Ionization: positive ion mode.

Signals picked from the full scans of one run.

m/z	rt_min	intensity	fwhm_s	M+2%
715.189	14.34	8.5e0	5	-
487.367	14.36	1.2e1	5	-
102.128	14.36	9.1e0	6	-
676.660	14.36	7.0e0	5	-
186.987	14.38	3.9e1	4	-
125.969	14.38	1.4e1	5	-
568.589	14.38	7.1e0	12	-
592.578	14.39	1.1e1	5	-
245.887	14.40	2.5e1	6	-
313.907	14.40	1.4e1	5	-
454.447	14.41	9.1e0	5	-
540.556	14.41	7.1e0	4	-
241.887	14.42	2.4e1	5	-
142.994	14.42	2.3e1	7	-
156.993	14.42	1.4e1	8	-
536.512	14.42	7.1e0	4	-
117.967	14.43	1.0e1	4	-
650.652	14.43	6.1e0	4	-
102.095	14.43	6.1e0	3	-
113.970	14.44	1.5e1	4	-
652.691	14.44	8.1e0	5	-
686.648	14.44	6.1e0	4	-
112.520	14.45	3.7e1	39	-
520.488	14.46	9.1e0	4	-
140.996	14.47	4.7e1	4	-
100.016	14.47	1.8e1	10	-
101.012	14.47	1.5e1	8	-
284.915	14.48	3.6e1	4	-
113.018	14.48	3.4e1	18	-
153.965	14.48	8.6e0	8	-
102.009	14.48	4.9e0	4	-
538.531	14.49	1.4e1	8	-
102.092	14.49	7.2e0	3	-
101.512	14.49	1.4e1	7	-
550.536	14.49	1.1e1	6	-
183.962	14.51	1.2e1	4	-
663.460	14.51	6.1e0	4	-
927.257	14.51	5.1e0	4	-
577.558	14.51	5.1e0	3	-
158.959	14.52	1.2e1	3	-
225.001	14.52	8.1e0	5	-
110.520	14.52	6.1e0	3	-
618.610	14.52	6.1e0	4	-
526.516	14.53	1.1e1	5	-
662.660	14.54	7.1e0	8	-
101.958	14.54	5.1e0	4	-
536.509	14.54	1.1e1	3	-
160.982	14.54	6.1e0	3	-
215.891	14.54	4.1e0	4	-
614.474	14.55	1.0e1	4	-
113.520	14.55	6.1e0	3	-
702.558	14.55	5.1e0	5	-
556.517	14.55	5.1e0	5	-
101.509	14.56	1.5e1	5	-
578.572	14.58	1.4e1	6	-
648.654	14.58	1.1e1	4	-
179.075	14.58	5.1e0	7	-
558.490	14.60	6.2e0	6	-
101.964	14.60	6.1e0	7	-
154.971	14.60	1.2e1	5	-
588.548	14.60	9.1e0	6	-
223.993	14.61	4.3e1	5	-
541.186	14.61	5.1e0	4	-
606.596	14.62	1.1e1	5	-
158.961	14.62	9.1e0	4	-
195.999	14.62	6.1e0	4	-
101.076	14.63	3.0e1	7	-
506.474	14.63	1.7e1	4	-
484.506	14.64	1.0e1	3	-
639.160	14.64	9.1e0	4	-
114.017	14.64	8.1e0	2	-
700.671	14.64	6.1e0	5	-
560.530	14.65	9.1e0	4	-
654.335	14.65	2.3e1	3	-
144.989	14.65	2.3e1	3	-
622.650	14.65	1.3e1	3	-
715.187	14.65	1.0e1	5	-
512.516	14.65	9.1e0	3	-
167.992	14.65	7.1e0	4	-
592.597	14.66	1.6e1	4	-
639.292	14.66	1.4e1	5	-
568.597	14.66	8.1e0	3	-
576.558	14.67	1.4e1	6	-
183.969	14.67	1.1e1	5	-
624.644	14.67	1.0e1	5	-
241.891	14.68	2.8e1	5	-
620.604	14.68	1.7e1	3	-
526.537	14.68	1.2e1	5	-
110.520	14.68	5.1e0	3	-
367.629	14.69	9.6e0	5	-
478.446	14.70	1.2e1	7	-
546.487	14.71	1.3e1	3	-
313.906	14.71	1.8e1	4	-
256.924	14.71	1.6e1	4	-
632.616	14.71	1.6e1	4	-
592.578	14.71	1.5e1	5	-
114.021	14.71	1.1e1	5	-
138.977	14.72	1.7e1	9	-
635.639	14.72	1.1e1	4	-
656.621	14.72	6.3e0	8	-
117.964	14.73	1.5e1	4	-
665.625	14.74	7.1e0	3	-
590.567	14.75	1.4e1	3	-
715.210	14.76	1.4e1	6	-
247.895	14.76	6.1e0	4	-
145.958	14.76	3.3e1	8	-
141.958	14.76	3.0e1	3	-
508.498	14.76	1.3e1	5	-
178.998	14.76	1.1e1	5	-
102.133	14.77	1.3e1	3	-
602.578	14.77	1.2e1	3	-
702.702	14.77	4.3e0	4	-
245.885	14.78	3.4e1	11	-
113.967	14.78	1.7e1	8	-
540.541	14.78	1.7e1	9	-
521.497	14.78	1.3e1	3	-
672.628	14.78	6.6e0	4	-
522.508	14.79	2.3e1	6	-
548.527	14.79	1.5e1	3	-
470.472	14.79	9.1e0	5	-
518.477	14.80	1.2e1	6	-
479.457	14.80	7.1e0	4	-
505.445	14.80	5.1e0	3	-
654.578	14.80	4.1e0	5	-
620.620	14.81	1.8e1	8	-
536.509	14.81	1.4e1	5	-
553.549	14.81	1.1e1	4	-
102.094	14.81	9.0e0	6	-
454.442	14.81	7.8e0	4	-
637.315	14.81	2.2e1	3	-
100.960	14.81	9.1e0	3	-
284.921	14.82	3.3e1	3	-
110.020	14.82	2.3e1	2	-
270.287	14.82	8.8e0	4	-
484.496	14.83	1.4e1	5	-
491.456	14.83	6.1e0	3	-
580.576	14.84	1.7e1	6	-
391.844	14.84	4.1e0	4	-
538.536	14.85	2.0e1	9	-
608.609	14.85	1.7e1	4	-
524.517	14.86	2.2e1	7	-
282.916	14.87	1.5e1	5	-
625.635	14.87	7.1e0	5	-
651.691	14.87	6.1e0	4	-
282.280	14.87	2.0e1	7	-
470.482	14.87	1.7e1	10	-
185.991	14.87	1.4e1	9	-
492.454	14.87	1.1e1	5	-
639.167	14.87	1.1e1	8	-
561.534	14.87	8.1e0	4	-
566.560	14.88	2.2e1	4	-
496.485	14.88	1.9e1	4	-
576.557	14.88	1.3e1	5	-
521.488	14.88	1.1e1	4	-
144.988	14.89	3.5e1	7	-
138.979	14.89	2.0e1	5	-
546.500	14.89	1.9e1	5	-
602.579	14.89	1.4e1	6	-
504.463	14.89	1.4e1	3	-
592.588	14.90	2.0e1	5	-
634.610	14.90	1.9e1	4	-
579.565	14.90	1.0e1	5	-
241.889	14.91	3.6e1	13	-
145.962	14.91	3.3e1	5	-
137.967	14.91	1.8e1	3	-
618.601	14.91	1.7e1	7	-
494.810	14.91	1.1e1	5	-
674.635	14.91	9.6e0	4	-
182.193	14.91	9.4e0	3	-
160.982	14.91	8.1e0	6	-
247.886	14.91	7.1e0	4	-
313.916	14.92	2.6e1	7	-
619.594	14.92	1.0e1	4	-
524.530	14.92	2.3e1	5	-
518.469	14.92	1.7e1	4	-
140.963	14.92	1.5e1	4	-
580.580	14.93	2.3e1	6	-
478.445	14.93	1.2e1	4	-
113.969	14.94	2.9e1	4	-
548.525	14.94	1.5e1	7	-
678.657	14.94	1.0e1	6	-
109.521	14.94	7.1e0	4	-
442.448	14.94	7.1e0	3	-
496.491	14.95	2.3e1	5	-
482.469	14.95	2.0e1	4	-
715.201	14.95	1.4e1	8	-
551.529	14.95	1.1e1	7	-
609.610	14.95	1.0e1	2	-
453.795	14.96	2.5e1	5	-
113.966	14.96	2.2e1	10	-
536.525	14.97	2.9e1	10	-
534.500	14.97	2.4e1	5	-
102.131	14.97	1.3e1	4	-
541.565	14.97	1.0e1	4	-
552.548	14.98	2.8e1	3	-
520.485	14.98	2.6e1	5	-
102.097	14.98	1.0e1	6	-
522.506	14.98	2.9e1	4	-
532.484	14.98	1.8e1	7	-
156.999	14.98	1.7e1	9	-
246.882	14.98	1.5e1	2	-
144.985	14.99	4.5e1	6	-
549.531	14.99	1.5e1	5	-
314.915	14.99	8.5e0	5	-
632.610	15.00	2.1e1	4	-
560.527	15.00	1.6e1	8	-
511.503	15.00	1.4e1	4	-
648.647	15.00	1.3e1	4	-
519.473	15.00	8.1e0	4	-
101.510	15.01	3.6e1	9	-
552.561	15.01	2.8e1	5	-
508.486	15.01	2.6e1	5	-
146.981	15.01	1.8e1	2	-
111.283	15.01	5.1e0	6	-
241.892	15.02	3.9e1	11	-
165.996	15.02	3.7e1	14	-
138.979	15.02	3.0e1	2	-
100.959	15.02	1.5e1	6	-
102.128	15.02	1.3e1	3	-
103.955	15.02	1.0e1	4	-
207.018	15.02	9.1e0	4	-
526.430	15.02	8.7e0	5	-
131.535	15.02	7.1e0	5	-
564.553	15.03	2.6e1	6	-
592.587	15.03	2.6e1	5	-
594.603	15.03	2.1e1	5	-
577.544	15.03	1.2e1	2	-
561.523	15.03	1.1e1	6	-
181.995	15.03	1.0e1	4	-
496.491	15.03	3.1e1	4	-
562.528	15.03	2.3e1	3	-
700.649	15.03	5.1e0	3	-
526.533	15.04	1.9e1	4	-
215.898	15.04	7.1e0	7	-
672.651	15.05	1.2e1	5	-
483.465	15.05	1.0e1	8	-
608.626	15.06	3.1e1	7	-
520.489	15.06	2.1e1	4	-
110.960	15.06	1.8e1	5	-
666.689	15.06	1.1e1	4	-
670.631	15.06	1.0e1	4	-
286.909	15.07	3.1e1	8	-
492.465	15.07	2.1e1	10	-
646.632	15.07	1.9e1	4	-
112.969	15.07	1.3e1	5	-
506.476	15.08	1.9e1	6	-
180.013	15.08	8.1e0	5	-
550.538	15.09	3.5e1	7	-
622.627	15.09	2.8e1	10	-
522.498	15.09	2.7e1	19	-
137.970	15.09	2.1e1	7	-
244.886	15.09	1.9e1	5	-
284.916	15.09	4.6e1	24	-
138.984	15.09	3.3e1	6	-
621.622	15.09	1.6e1	6	-
178.992	15.09	1.3e1	5	-
572.501	15.09	1.1e1	4	-
524.517	15.10	3.1e1	4	-
580.588	15.10	2.8e1	12	-
494.481	15.10	2.5e1	10	-
224.987	15.10	1.7e1	3	-
527.442	15.10	7.1e0	4	-
241.893	15.11	3.6e1	3	-
578.578	15.11	2.5e1	3	-
632.623	15.11	1.9e1	6	-
642.612	15.11	1.6e1	5	-
644.620	15.11	1.6e1	3	-
538.533	15.12	3.3e1	6	-
620.630	15.12	2.7e1	5	-
560.511	15.12	2.5e1	5	-
140.960	15.12	2.2e1	5	-
532.493	15.12	1.9e1	4	-
341.896	15.12	9.8e0	4	-
493.472	15.12	8.3e0	10	-
131.536	15.12	7.1e0	5	-
508.487	15.13	3.1e1	4	-
592.586	15.13	3.0e1	4	-
602.564	15.13	1.6e1	5	-
245.887	15.14	4.8e1	22	-
524.529	15.14	3.1e1	3	-
594.606	15.14	3.0e1	4	-
338.351	15.14	2.2e1	7	-
101.509	15.14	4.5e1	7	-
241.897	15.14	3.8e1	5	-
564.557	15.14	2.8e1	3	-
558.504	15.14	1.2e1	8	-
534.513	15.15	3.3e1	5	-
618.604	15.15	2.8e1	3	-
606.598	15.15	2.8e1	6	-
492.460	15.15	1.6e1	2	-
101.973	15.15	1.2e1	4	-
640.645	15.15	8.6e0	4	-
147.956	15.15	8.1e0	4	-
111.282	15.15	7.3e0	5	-
582.599	15.16	2.7e1	4	-
676.697	15.16	1.3e1	4	-
109.523	15.16	1.1e1	11	-
146.987	15.17	2.5e1	12	-
596.599	15.17	2.2e1	5	-
113.518	15.17	1.6e1	10	-
102.510	15.17	1.4e1	8	-
658.618	15.17	1.3e1	4	-
510.512	15.18	3.2e1	5	-
286.914	15.18	2.6e1	4	-
112.974	15.18	1.4e1	6	-
285.918	15.18	1.2e1	6	-
196.004	15.18	1.0e1	3	-
443.349	15.18	8.1e0	4	-
548.521	15.19	3.3e1	17	-
506.476	15.19	2.6e1	5	-
637.676	15.19	1.6e1	5	-
167.983	15.19	1.5e1	3	-
282.920	15.19	1.2e1	5	-
550.543	15.20	4.4e1	6	-
620.618	15.20	2.6e1	6	-
484.491	15.20	2.1e1	8	-
644.600	15.20	1.8e1	5	-
525.524	15.20	1.7e1	8	-
509.487	15.20	1.6e1	3	-
508.491	15.20	3.1e1	7	-
606.607	15.20	3.1e1	3	-
632.607	15.20	2.1e1	6	-
258.916	15.20	1.5e1	4	-
567.583	15.20	1.3e1	5	-
562.534	15.21	3.8e1	6	-
101.012	15.21	3.6e1	38	-
634.635	15.21	2.3e1	7	-
480.458	15.21	1.6e1	13	-
678.671	15.21	1.6e1	4	-
138.979	15.22	3.5e1	18	-
313.910	15.22	3.4e1	12	-
546.503	15.22	3.0e1	4	-
117.963	15.22	2.3e1	7	-
156.996	15.22	2.1e1	3	-
572.523	15.22	2.1e1	5	-
577.553	15.22	1.7e1	6	-
566.566	15.23	3.6e1	11	-
140.963	15.23	3.0e1	8	-
715.189	15.23	2.7e1	8	-
647.636	15.23	1.5e1	7	-
188.982	15.23	1.3e1	5	-
617.573	15.23	1.2e1	5	-
142.993	15.24	3.6e1	16	-
241.894	15.24	3.3e1	4	-
648.641	15.24	2.3e1	5	-
602.558	15.24	2.3e1	5	-
523.506	15.24	1.5e1	4	-
513.534	15.24	1.4e1	8	-
111.280	15.24	1.2e1	5	-
658.648	15.25	2.1e1	4	-
178.994	15.25	1.7e1	7	-
603.586	15.25	1.2e1	6	-
618.597	15.25	3.7e1	8	-
574.542	15.25	2.9e1	4	-
650.667	15.25	2.1e1	7	-
595.617	15.25	1.9e1	6	-
654.609	15.25	1.0e1	5	-
113.968	15.26	4.2e1	27	-
620.623	15.26	3.2e1	4	-
568.589	15.26	3.2e1	3	-
100.961	15.26	2.6e1	5	-
626.666	15.26	7.8e0	4	-
113.075	15.26	4.4e0	7	-
608.613	15.27	3.2e1	14	-
580.589	15.27	3.2e1	4	-
554.576	15.27	2.8e1	6	-
646.627	15.27	2.6e1	9	-
575.541	15.27	1.9e1	4	-
185.989	15.27	1.8e1	3	-
167.990	15.27	1.6e1	5	-
626.554	15.27	1.0e1	6	-
614.557	15.28	2.1e1	5	-
507.477	15.28	1.6e1	7	-
533.483	15.28	1.0e1	5	-
540.552	15.29	2.9e1	6	-
551.543	15.29	2.2e1	7	-
547.500	15.29	1.4e1	4	-
101.510	15.30	4.6e1	18	-
245.885	15.30	4.1e1	4	-
512.520	15.30	2.8e1	7	-
103.961	15.30	2.3e1	23	-
137.970	15.30	2.1e1	4	-
646.636	15.30	1.9e1	4	-
535.496	15.30	1.6e1	5	-
639.161	15.30	1.4e1	4	-
453.788	15.31	3.3e1	17	-
576.555	15.31	3.1e1	6	-
686.670	15.31	1.4e1	7	-
136.023	15.31	1.3e1	9	-
112.976	15.31	1.1e1	8	-
622.622	15.31	3.2e1	9	-
146.981	15.31	3.1e1	11	-
586.534	15.31	2.6e1	6	-
494.474	15.31	2.5e1	9	-
183.968	15.31	2.0e1	8	-
494.816	15.31	1.8e1	6	-
521.486	15.31	1.6e1	3	-
341.901	15.31	1.0e1	6	-
594.589	15.32	3.4e1	3	-
658.633	15.32	2.6e1	10	-
